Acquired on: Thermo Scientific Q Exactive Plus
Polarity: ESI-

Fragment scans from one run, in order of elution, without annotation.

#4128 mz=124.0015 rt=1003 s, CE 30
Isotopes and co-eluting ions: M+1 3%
    54.294 <82.03>
    57.193 <91.31>
    97.438 <99.85>
    99.740 <100.00>
    103.116 <81.84>

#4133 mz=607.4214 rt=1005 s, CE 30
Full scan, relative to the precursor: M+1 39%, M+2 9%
    68.910 <80.76>
    140.880 <74.76>
    163.820 <86.33>
    174.157 <81.20>
    269.242 <100.00>

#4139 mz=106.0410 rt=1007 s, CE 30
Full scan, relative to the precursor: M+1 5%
    77.149 <100.00>
    80.419 <96.68>

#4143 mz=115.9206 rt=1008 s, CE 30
    55.182 <78.27>
    58.523 <79.83>
    88.848 <100.00>
    93.393 <86.77>

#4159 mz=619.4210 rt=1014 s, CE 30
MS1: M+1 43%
    50.402 <10.21>
    67.761 <100.00>
    68.944 <12.34>
    90.084 <10.11>
    97.440 <48.83>
    114.276 <10.10>
    201.260 <10.50>
    233.692 <12.12>
    287.202 <12.56>

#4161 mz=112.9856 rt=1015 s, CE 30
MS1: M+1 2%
    64.623 <88.82>
    65.520 <85.79>
    75.030 <100.00>
    79.877 <92.14>

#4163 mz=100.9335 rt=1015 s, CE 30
    63.813 <100.00>
    64.191 <97.07>
    70.694 <96.14>
    75.753 <97.36>

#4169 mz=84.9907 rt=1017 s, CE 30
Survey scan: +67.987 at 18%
    56.912 <58.50>
    63.037 <56.49>
    70.442 <100.00>

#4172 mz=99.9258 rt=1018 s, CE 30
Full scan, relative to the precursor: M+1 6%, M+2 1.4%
    69.987 <0.82>
    86.881 <0.69>
    99.926 <100.00>

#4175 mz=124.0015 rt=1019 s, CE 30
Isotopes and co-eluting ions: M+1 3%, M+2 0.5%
    50.012 <97.41>
    56.956 <96.97>
    64.780 <97.02>
    71.841 <95.85>
    78.242 <100.00>
    83.374 <95.12>

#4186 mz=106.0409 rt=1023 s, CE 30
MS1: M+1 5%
    53.668 <80.18>
    54.106 <79.35>
    55.524 <75.83>
    66.517 <94.34>
    72.785 <69.04>
    76.274 <70.07>
    90.043 <89.50>
    97.439 <100.00>

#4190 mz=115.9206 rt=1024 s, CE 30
    53.137 <86.23>
    55.917 <100.00>
    79.104 <99.80>

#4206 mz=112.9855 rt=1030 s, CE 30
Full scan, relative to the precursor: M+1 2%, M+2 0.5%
    50.297 <98.14>
    80.966 <90.77>
    88.463 <80.52>
    91.826 <100.00>

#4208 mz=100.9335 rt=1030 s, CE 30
    50.023 <100.00>
    57.050 <90.58>
    60.922 <82.91>
    61.010 <91.26>
    66.911 <73.24>
    75.056 <85.30>
    80.023 <85.11>
    87.003 <83.11>
    95.967 <73.00>
    96.884 <73.88>

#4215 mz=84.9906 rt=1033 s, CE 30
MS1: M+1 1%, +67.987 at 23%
    67.606 <92.43>
    70.441 <97.41>
    75.026 <100.00>
    76.475 <86.52>

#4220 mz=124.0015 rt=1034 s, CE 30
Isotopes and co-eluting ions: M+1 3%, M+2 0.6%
    63.960 <77.15>
    65.925 <71.44>
    69.991 <100.00>
    78.030 <89.36>

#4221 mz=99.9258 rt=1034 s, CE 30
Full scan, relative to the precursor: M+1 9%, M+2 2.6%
    63.998 <0.81>
    99.926 <100.00>

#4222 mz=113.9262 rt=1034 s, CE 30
    70.608 <100.00>
    81.079 <81.84>
    86.518 <82.86>
    94.008 <82.91>
    97.157 <83.30>
    98.839 <85.84>

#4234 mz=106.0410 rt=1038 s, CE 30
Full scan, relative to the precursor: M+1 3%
    55.386 <92.14>
    62.480 <96.53>
    62.921 <86.72>
    81.275 <83.25>
    81.390 <100.00>

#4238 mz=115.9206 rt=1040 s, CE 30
    81.166 <97.61>
    88.126 <100.00>

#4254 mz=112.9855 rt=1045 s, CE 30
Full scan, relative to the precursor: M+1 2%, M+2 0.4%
    55.477 <71.97>
    77.266 <74.46>
    90.320 <100.00>
    97.438 <92.92>

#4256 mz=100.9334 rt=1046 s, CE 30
    51.786 <75.34>
    76.926 <100.00>
    91.818 <95.21>

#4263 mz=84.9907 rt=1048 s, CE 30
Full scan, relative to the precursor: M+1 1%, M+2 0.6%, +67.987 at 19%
    59.984 <56.59>
    70.441 <100.00>
    79.511 <57.18>

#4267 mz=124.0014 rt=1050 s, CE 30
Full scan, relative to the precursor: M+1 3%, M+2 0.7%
    57.993 <51.27>
    67.265 <47.58>
    69.991 <100.00>
    76.612 <53.81>
    88.144 <50.54>
    104.510 <61.52>

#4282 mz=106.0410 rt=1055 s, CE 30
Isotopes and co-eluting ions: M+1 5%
    62.394 <91.94>
    78.720 <85.11>
    80.000 <100.00>
    86.206 <89.55>

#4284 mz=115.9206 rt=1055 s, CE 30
    52.154 <72.41>
    57.767 <71.04>
    58.368 <76.86>
    58.425 <59.62>
    59.670 <61.77>
    68.056 <66.26>
    70.517 <78.96>
    100.122 <100.00>

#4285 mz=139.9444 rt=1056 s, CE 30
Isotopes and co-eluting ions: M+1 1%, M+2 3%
    51.532 <37.50>
    51.898 <34.59>
    55.353 <42.02>
    58.739 <49.34>
    61.988 <39.48>
    99.926 <100.00>

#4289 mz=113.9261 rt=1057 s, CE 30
    57.456 <100.00>
    66.871 <79.69>
    82.064 <97.61>
    87.610 <97.31>
    88.607 <83.50>
    89.856 <99.22>
    96.853 <93.60>

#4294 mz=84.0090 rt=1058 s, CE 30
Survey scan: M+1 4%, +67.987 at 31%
    65.307 <59.33>
    66.623 <74.61>
    70.475 <99.76>
    79.817 <67.04>
    84.009 <100.00>

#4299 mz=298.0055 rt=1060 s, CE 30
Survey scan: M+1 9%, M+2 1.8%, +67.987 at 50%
    56.996 <93.90>
    79.944 <12.16>
    99.136 <12.59>
    100.986 <14.29>
    117.852 <15.48>
    124.001 <66.31>
    145.984 <100.00>
    167.992 <16.82>
    189.974 <32.03>
    289.083 <13.50>
